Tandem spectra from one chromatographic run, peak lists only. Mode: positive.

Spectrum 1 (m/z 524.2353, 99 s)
521.219	23
507.503	23
489.194	42
453.179	31
224.138	31
223.130	53
205.120	100
163.078	29
137.059	37
127.043	30

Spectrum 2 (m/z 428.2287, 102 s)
428.228	100
410.225	9
295.118	17
189.100	9
188.092	84
177.054	12
150.081	20
142.086	27
128.070	33
124.077	6

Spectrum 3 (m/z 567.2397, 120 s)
567.237	100
481.199	100
337.108	26
302.127	21
285.114	21
284.123	30
259.119	60
207.066	21
191.143	31
177.058	20

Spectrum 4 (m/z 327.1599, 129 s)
297.114	60
285.111	68
271.095	100
255.096	20
255.065	21
253.088	21
240.079	20
229.048	24
207.057	40
128.069	22

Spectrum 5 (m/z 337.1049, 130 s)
337.105	100
294.095	11
272.063	8
231.050	18
227.061	9
199.076	8
127.039	90
126.092	10
109.028	8
91.054	60

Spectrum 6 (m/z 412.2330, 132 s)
412.231	48
213.041	6
191.083	11
189.094	9
188.976	6
188.092	100
161.133	6
142.088	24
129.061	6
128.072	17

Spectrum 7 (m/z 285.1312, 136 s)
285.130	100
255.071	10
197.044	9
194.021	7
188.047	8
174.961	8
153.056	8
150.010	10
131.072	7
119.090	8

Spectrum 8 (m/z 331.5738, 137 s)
319.038	31
315.294	11
247.236	12
242.034	14
208.008	11
181.056	14
151.040	14
150.060	14
149.062	100
121.034	16

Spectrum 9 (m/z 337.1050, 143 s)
337.104	100
287.058	23
234.033	11
203.027	9
196.058	10
191.109	8
182.038	7
149.016	10
118.079	7
109.031	10

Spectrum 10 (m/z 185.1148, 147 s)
185.114	100
163.003	5
161.024	17
159.971	4
146.948	7
143.998	9
127.980	5
85.065	7

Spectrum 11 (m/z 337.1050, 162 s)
337.104	100
319.281	9
304.114	10
271.065	12
267.876	13
267.118	8
163.151	7
153.012	8
110.971	8
107.053	9

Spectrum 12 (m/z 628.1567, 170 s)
628.164	17
609.174	25
375.039	28
359.281	28
341.271	21
303.082	36
302.075	20
301.073	100
287.046	14
286.048	13

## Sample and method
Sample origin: Citrus sinensis
Acquired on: maXis 4G
Preparation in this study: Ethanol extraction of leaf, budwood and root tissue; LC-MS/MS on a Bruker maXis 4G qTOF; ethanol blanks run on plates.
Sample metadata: disease rating: 3; material: Leaf; extract: ethanol; setting: orchard grove; health: Sick; strain: Hamlin scion; genotype: rootstock Swingle
Title: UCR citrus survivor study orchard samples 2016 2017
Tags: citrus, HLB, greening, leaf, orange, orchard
